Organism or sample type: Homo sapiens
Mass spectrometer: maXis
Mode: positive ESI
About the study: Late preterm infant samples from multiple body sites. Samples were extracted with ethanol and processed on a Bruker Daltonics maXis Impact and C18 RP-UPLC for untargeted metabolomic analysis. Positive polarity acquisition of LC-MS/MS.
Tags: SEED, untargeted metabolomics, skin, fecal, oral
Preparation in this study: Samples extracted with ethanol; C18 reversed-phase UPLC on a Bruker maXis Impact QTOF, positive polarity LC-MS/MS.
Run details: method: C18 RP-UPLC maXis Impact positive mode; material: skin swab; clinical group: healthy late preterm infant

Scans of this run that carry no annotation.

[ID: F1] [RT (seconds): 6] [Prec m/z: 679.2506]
ProductMz	Height
367.1376	2.4
366.1388	22.9
365.1360	100.0
338.1089	7.3
337.1059	54.1
//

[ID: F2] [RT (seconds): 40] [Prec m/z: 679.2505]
ProductMz	Height
366.1407	22.7
365.1360	100.0
338.1068	7.9
337.1041	50.2
//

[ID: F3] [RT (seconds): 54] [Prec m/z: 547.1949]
ProductMz	Height
339.1122	4.8
338.1052	16.4
337.1040	100.0
234.0838	4.0
233.0793	12.0
//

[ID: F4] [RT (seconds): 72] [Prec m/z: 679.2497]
ProductMz	Height
367.1425	2.5
366.1393	23.5
365.1352	100.0
338.1057	10.1
337.1035	46.3
243.0979	2.2
//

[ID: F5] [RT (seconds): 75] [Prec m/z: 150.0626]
ProductMz	Height
150.0637	4.3
106.0372	7.0
105.0362	100.0
95.0497	22.9
77.0387	9.2
77.0261	4.7
//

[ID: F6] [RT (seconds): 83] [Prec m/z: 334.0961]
ProductMz	Height
215.0214	3.9
150.0629	13.7
149.0596	100.0
105.0328	29.5
//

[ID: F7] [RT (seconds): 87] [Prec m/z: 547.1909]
ProductMz	Height
407.0484	2.3
339.1064	3.7
338.1065	23.8
337.1027	100.0
233.0777	12.0
//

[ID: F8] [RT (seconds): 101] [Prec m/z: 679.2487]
ProductMz	Height
367.1406	2.7
366.1363	16.8
365.1348	100.0
339.1161	2.3
338.1079	9.4
337.1011	43.1
//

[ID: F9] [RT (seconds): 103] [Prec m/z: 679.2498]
ProductMz	Height
367.1409	3.2
366.1376	24.2
365.1346	100.0
339.1192	2.1
338.1086	12.0
337.1034	58.3
149.0599	2.1
//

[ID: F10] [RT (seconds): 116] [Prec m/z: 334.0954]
ProductMz	Height
215.0235	6.4
150.0626	14.5
149.0588	100.0
137.0586	2.2
106.0338	2.9
105.0339	31.7
//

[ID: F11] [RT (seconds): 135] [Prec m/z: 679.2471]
ProductMz	Height
366.1385	28.4
365.1334	100.0
339.1087	2.1
338.1054	13.1
337.1024	71.5
//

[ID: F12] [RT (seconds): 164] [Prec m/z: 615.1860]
ProductMz	Height
339.1067	3.6
338.1055	19.7
337.1023	100.0
302.0744	2.8
301.0725	15.9
//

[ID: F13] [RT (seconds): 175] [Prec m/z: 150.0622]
ProductMz	Height
106.0371	7.5
105.0351	100.0
96.0514	4.1
95.0503	27.5
77.0395	7.2
//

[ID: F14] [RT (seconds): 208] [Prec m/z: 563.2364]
ProductMz	Height
563.2384	6.6
365.1326	4.8
338.1076	4.7
337.1010	34.0
321.1288	7.3
320.1060	11.5
319.1039	100.0
317.0813	4.4
301.0952	30.9
285.1185	7.1
268.1559	4.4
267.1551	21.4
263.0789	21.8
253.1389	5.7
247.0918	28.0
245.0696	20.2
223.1278	6.0
//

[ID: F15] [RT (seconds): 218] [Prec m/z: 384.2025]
ProductMz	Height
384.2034	100.0
382.1975	25.2
381.6931	23.9
359.6874	18.7
263.0762	13.6
245.0624	17.5
205.1360	15.8
144.0754	14.8
109.0683	12.9
//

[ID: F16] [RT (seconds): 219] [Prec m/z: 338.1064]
ProductMz	Height
338.1064	100.0
336.2140	24.0
322.2177	29.5
321.2143	50.5
318.2006	29.9
303.2052	50.3
267.1548	14.4
245.0693	20.2
//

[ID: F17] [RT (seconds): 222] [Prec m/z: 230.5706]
ProductMz	Height
219.0157	2.6
216.0247	9.7
215.0216	100.0
198.0145	5.1
197.0109	65.9
181.0363	4.7
180.0044	2.9
179.0002	33.3
163.0268	6.8
160.9906	15.7
150.0621	3.9
149.0593	34.8
145.0158	3.1
119.0020	4.1
117.0006	2.4
106.0363	7.9
105.0337	74.2
100.9911	2.4
95.0494	8.8
77.0396	5.5
56.9686	2.0
//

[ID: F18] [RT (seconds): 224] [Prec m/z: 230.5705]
ProductMz	Height
217.0263	2.0
216.0249	8.9
215.0216	100.0
198.0154	5.7
197.0113	61.8
181.0374	3.3
180.0054	3.4
179.0007	34.6
163.0274	7.3
160.9898	17.7
150.0627	7.1
149.0587	34.7
145.0191	2.7
137.0106	3.1
119.0011	4.0
117.0006	2.7
106.0371	6.0
105.0337	72.1
95.0496	10.1
77.0395	7.5
56.9690	2.9
//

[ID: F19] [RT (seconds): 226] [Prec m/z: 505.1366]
ProductMz	Height
314.0612	10.4
313.0578	79.2
311.0772	3.7
296.0488	12.9
295.1508	2.8
295.0479	77.9
293.1355	4.4
286.0684	17.3
285.0630	100.0
268.0573	9.2
267.0529	61.1
249.0434	9.9
241.0374	2.7
233.0759	8.3
233.0336	3.7
216.0269	3.5
215.0224	48.7
198.0139	3.3
197.0119	29.8
181.0451	5.8
179.0008	13.1
163.0277	5.6
160.9913	6.0
149.0568	3.3
//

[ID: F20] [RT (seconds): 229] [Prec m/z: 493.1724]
ProductMz	Height
493.1701	5.0
320.1044	4.0
319.1048	28.3
305.0280	5.8
303.0290	34.5
302.0997	14.8
301.0951	100.0
297.1465	4.6
285.0634	55.9
285.0177	7.0
284.0881	3.2
283.1526	6.4
283.0829	20.2
281.1348	4.3
279.1377	4.6
275.1140	3.4
273.1013	5.2
268.0617	4.5
267.0540	34.1
265.0688	3.0
263.0817	4.5
257.1062	4.1
249.0405	5.3
233.0759	3.9
215.0225	22.3
197.0109	18.4
179.0008	9.0
151.0393	7.2
//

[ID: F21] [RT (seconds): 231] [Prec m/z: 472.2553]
ProductMz	Height
472.2551	100.0
470.2609	8.5
469.7492	16.8
469.2482	19.8
295.0442	5.3
285.0627	8.3
283.0244	5.5
277.0935	3.6
267.1514	4.2
267.1200	3.8
267.0518	6.6
265.1398	10.7
261.1105	28.0
251.0764	3.7
233.0764	25.6
215.0200	13.8
197.0122	5.9
149.0635	8.4
144.0753	5.6
133.0867	7.6
89.0568	4.4
//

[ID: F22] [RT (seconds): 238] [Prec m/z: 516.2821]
ProductMz	Height
516.2812	100.0
513.7797	9.0
513.2678	17.7
305.1352	30.1
285.0630	5.8
277.0983	5.2
233.0766	5.1
211.1687	7.3
193.1543	7.7
177.1102	6.8
149.0543	4.7
147.0407	4.1
135.1141	4.0
133.0843	26.0
102.0684	5.7
89.0599	14.4
//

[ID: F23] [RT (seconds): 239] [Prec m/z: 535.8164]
ProductMz	Height
534.2728	28.4
533.2977	36.0
391.1969	31.3
337.1012	100.0
325.1281	89.1
323.1891	30.2
323.1571	28.0
277.0992	33.8
267.0533	37.8
259.0852	35.6
221.1334	33.5
215.0197	40.0
177.1135	53.4
166.0887	48.0
133.0852	89.1
89.0598	54.2
//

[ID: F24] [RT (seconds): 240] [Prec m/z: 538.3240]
ProductMz	Height
536.2886	19.1
535.7909	29.9
535.2876	27.2
338.1054	21.7
337.1026	100.0
325.1356	16.8
285.0620	27.0
265.1025	20.0
261.1010	91.9
259.0808	16.6
243.0899	49.7
233.0767	36.1
177.1127	45.6
146.0955	17.4
134.0915	17.2
133.0857	90.2
102.0681	31.0
89.0614	58.8
80.0522	19.1
//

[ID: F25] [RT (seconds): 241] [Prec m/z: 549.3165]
ProductMz	Height
339.1126	2.9
338.1069	19.7
337.1037	100.0
337.0435	2.2
233.0774	14.5
133.0851	3.3
//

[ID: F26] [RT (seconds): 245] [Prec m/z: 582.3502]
ProductMz	Height
579.3411	18.5
579.2889	23.4
365.1345	28.6
338.1069	25.0
337.1056	75.8
317.1103	15.2
285.0657	17.5
267.1556	100.0
265.1412	24.4
177.1102	28.4
155.1004	19.8
144.0792	15.4
133.0844	97.5
89.0629	44.7
//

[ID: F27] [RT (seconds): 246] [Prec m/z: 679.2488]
ProductMz	Height
633.2221	4.4
501.1770	2.6
366.1393	25.1
365.1345	100.0
357.1341	2.3
339.1054	2.7
338.1066	6.9
337.1031	50.9
//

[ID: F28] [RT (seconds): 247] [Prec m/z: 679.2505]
ProductMz	Height
633.2151	2.4
367.1442	2.9
366.1400	20.3
365.1935	4.2
365.1357	100.0
363.1784	2.2
338.1062	9.0
337.1041	59.7
//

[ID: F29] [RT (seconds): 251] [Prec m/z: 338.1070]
ProductMz	Height
338.1039	100.0
336.1844	24.4
285.0615	26.4
215.0233	64.6
197.0112	34.5
153.0902	23.6
105.0332	23.6
//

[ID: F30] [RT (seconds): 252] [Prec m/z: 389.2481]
ProductMz	Height
389.2493	100.0
373.1982	3.5
247.0858	3.0
235.0891	4.6
217.0809	2.7
215.0277	2.6
215.0075	2.7
167.0731	3.6
105.0342	2.6
//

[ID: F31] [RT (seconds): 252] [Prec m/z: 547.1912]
ProductMz	Height
339.1120	2.6
338.1071	20.7
337.1034	100.0
233.0762	15.1
//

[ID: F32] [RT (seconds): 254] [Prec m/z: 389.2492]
ProductMz	Height
389.2497	100.0
387.2377	6.6
333.1660	3.6
282.0783	3.4
251.1223	3.7
247.0811	3.9
217.0831	5.2
215.0259	4.7
105.0342	3.4
//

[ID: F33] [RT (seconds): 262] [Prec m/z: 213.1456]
ProductMz	Height
166.1221	3.1
150.0608	9.0
149.0592	45.0
106.0365	5.8
105.0341	100.0
96.0552	4.2
95.0496	13.1
84.9622	3.2
77.0396	3.0
//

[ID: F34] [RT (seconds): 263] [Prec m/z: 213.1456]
ProductMz	Height
150.0613	4.0
149.0585	40.8
106.0368	6.2
105.0341	100.0
95.0496	16.3
77.0402	3.4
//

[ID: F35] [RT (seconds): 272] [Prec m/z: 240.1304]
ProductMz	Height
164.0784	3.7
163.0749	26.5
106.0373	10.0
105.0337	100.0
95.0495	4.8
77.0395	2.7
//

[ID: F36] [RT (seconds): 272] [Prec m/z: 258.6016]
ProductMz	Height
233.0329	4.5
229.0394	2.5
216.0262	5.0
215.0219	65.3
211.0275	4.9
209.0674	2.0
198.0170	4.0
197.0112	39.7
191.0580	2.3
180.0034	2.3
179.0009	19.9
164.0788	5.7
163.0750	38.9
160.9902	10.2
149.0116	2.1
133.0169	3.6
106.0373	10.3
105.0337	100.0
95.0490	4.9
77.0388	2.6
//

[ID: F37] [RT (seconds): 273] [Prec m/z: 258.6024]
ProductMz	Height
233.0320	2.8
229.0394	3.8
216.0253	4.8
215.0219	56.9
211.0294	2.5
198.0169	3.8
197.0117	29.8
179.0009	20.7
164.0784	5.3
163.0747	34.1
160.9905	8.1
151.0274	3.8
106.0377	8.4
105.0337	100.0
95.0487	4.5
77.0395	2.1
//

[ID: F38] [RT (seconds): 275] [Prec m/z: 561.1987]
ProductMz	Height
515.1907	5.6
399.1122	2.6
364.0837	2.6
343.1399	3.3
343.0957	2.6
342.0923	8.6
341.0889	80.7
325.0789	4.3
324.0836	19.4
323.1808	4.6
323.1593	2.9
323.0795	100.0
321.1694	2.6
315.0960	2.5
314.0972	6.3
313.0953	49.8
296.0893	4.0
295.0848	46.5
277.0731	7.1
262.1104	3.7
261.1084	10.4
255.0519	9.3
237.0378	3.2
233.0322	2.6
215.0217	39.3
197.0124	25.1
178.9998	8.6
160.9892	2.4
//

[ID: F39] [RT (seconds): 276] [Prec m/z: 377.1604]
ProductMz	Height
314.0992	2.3
313.0946	22.9
296.0872	4.9
295.0839	35.4
289.1310	3.4
277.0743	4.4
260.0980	3.2
259.1029	5.6
258.1000	100.0
255.0518	3.4
237.0416	2.6
233.0307	4.7
216.0239	3.7
215.0217	50.2
209.0677	11.4
206.0874	7.4
198.0148	3.0
197.0822	19.3
197.0108	31.1
191.0575	8.7
179.0013	16.6
177.0657	2.6
173.0475	3.2
166.0553	2.5
163.0752	3.1
160.9905	8.3
145.0695	4.4
105.0331	18.3
//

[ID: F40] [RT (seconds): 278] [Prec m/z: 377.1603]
ProductMz	Height
319.0477	2.1
314.0970	3.1
313.0941	24.6
296.0880	5.1
295.0841	42.2
277.0719	4.9
259.1034	5.5
258.1001	100.0
255.0523	5.1
233.0336	3.5
216.0260	4.5
215.0219	60.2
209.0674	11.0
207.0545	3.2
206.0879	11.4
198.0127	3.1
197.0824	18.3
197.0110	32.7
191.0572	8.4
179.0012	22.8
177.0689	2.2
173.0504	2.3
160.9909	8.3
154.0741	2.6
145.0691	8.8
136.0651	2.1
105.0331	18.4
59.0527	2.2
//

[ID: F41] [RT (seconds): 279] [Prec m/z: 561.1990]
ProductMz	Height
515.1981	3.2
417.1273	2.4
399.1137	2.2
343.0956	4.3
342.0927	13.6
341.0896	81.6
325.0745	2.0
324.0815	19.0
323.1819	6.8
323.0791	100.0
321.1650	3.0
314.0968	11.0
313.0947	64.6
296.0883	5.0
295.0838	44.5
277.0740	5.5
262.1115	3.1
261.1090	13.0
255.0533	7.2
237.0442	4.3
233.0313	2.2
219.0486	2.1
215.0214	42.7
198.0137	3.7
197.0111	20.4
179.0021	10.5
163.0757	2.2
160.9917	3.3
//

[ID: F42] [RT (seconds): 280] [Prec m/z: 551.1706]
ProductMz	Height
549.3026	4.0
515.1952	9.6
417.1249	5.2
399.1127	8.1
337.1053	5.3
334.0590	4.1
333.0562	31.9
332.0647	9.5
331.0605	100.0
315.0450	3.9
314.0970	16.8
313.0938	90.9
313.0545	21.2
296.0864	11.7
295.0839	79.3
277.0732	9.8
261.1064	7.6
258.1047	3.9
255.0531	7.3
237.0407	5.0
233.0374	3.6
216.0233	4.8
215.0221	55.3
198.0129	5.0
197.0116	29.9
178.9996	16.0
163.0743	13.5
160.9911	4.8
//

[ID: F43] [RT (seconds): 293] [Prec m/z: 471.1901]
ProductMz	Height
471.1873	67.1
320.1111	5.1
319.1068	25.5
302.0966	9.1
301.0967	52.8
283.0830	6.4
281.0863	6.0
264.0824	10.3
263.0800	68.1
262.1106	20.7
261.1090	100.0
259.0900	21.6
246.0727	6.4
245.1372	8.8
245.0681	55.2
233.0773	21.8
227.1301	6.7
227.0571	19.7
209.0505	5.1
163.1101	4.5
133.1035	4.4
//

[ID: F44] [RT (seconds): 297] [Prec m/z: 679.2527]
ProductMz	Height
677.3890	2.8
471.1873	6.9
387.2046	2.9
385.1866	3.3
367.1401	4.5
366.1377	20.4
365.1351	100.0
353.2272	4.0
351.2107	12.0
338.1060	12.8
337.1039	50.8
303.1120	2.1
285.1003	5.7
247.0853	3.3
//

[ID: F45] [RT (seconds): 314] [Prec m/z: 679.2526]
ProductMz	Height
387.2052	2.5
369.0853	2.0
367.1412	3.7
366.1379	23.0
365.1354	81.6
354.1018	4.4
353.0980	100.0
349.1941	2.5
338.1053	10.5
337.1031	37.4
335.2115	2.1
//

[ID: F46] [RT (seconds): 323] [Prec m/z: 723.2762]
ProductMz	Height
411.1646	3.9
410.1640	30.3
409.1619	100.0
337.1037	11.2
335.2168	2.3
//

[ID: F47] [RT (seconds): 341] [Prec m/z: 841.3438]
ProductMz	Height
841.3440	100.0
783.3289	5.0
782.3257	16.0
781.3236	43.2
723.3203	2.2
722.3166	4.8
721.3014	12.9
662.2843	3.2
661.2729	4.0
602.2864	2.3
601.2651	5.9
541.2518	2.7
340.1957	2.8
339.1961	6.4
279.1731	4.2
//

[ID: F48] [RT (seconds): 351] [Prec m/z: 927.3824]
ProductMz	Height
927.3813	100.0
869.3610	3.0
868.3587	8.5
867.3601	26.5
809.3492	1.9
808.3455	3.1
807.3437	9.9
747.3199	2.6
687.2907	1.8
613.3058	1.0
485.2579	1.1
426.2375	1.7
425.2313	3.0
366.2178	1.2
365.2101	2.1
305.1878	2.5
247.1423	1.1
//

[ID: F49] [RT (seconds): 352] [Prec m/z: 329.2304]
ProductMz	Height
327.2561	4.7
229.0750	4.2
155.0688	4.4
150.0633	11.5
149.0598	100.0
109.1027	4.7
105.0325	20.6
95.0824	5.3
95.0488	6.0
//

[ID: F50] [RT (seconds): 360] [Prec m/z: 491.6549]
ProductMz	Height
476.1096	7.7
475.1060	27.9
389.0907	8.7
372.0836	2.3
371.0800	11.9
345.0648	3.3
336.0929	2.4
335.0985	13.0
334.0956	100.0
285.0638	7.9
273.0764	2.6
267.0538	5.5
215.0224	10.2
197.0120	6.1
179.0016	3.4
150.0627	5.4
149.0594	51.8
106.0372	2.3
105.0338	29.5
//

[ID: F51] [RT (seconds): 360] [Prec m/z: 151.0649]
ProductMz	Height
149.0593	18.6
106.0380	15.9
105.0355	100.0
96.0527	3.8
95.0496	30.7
78.0432	2.5
77.0397	18.2
//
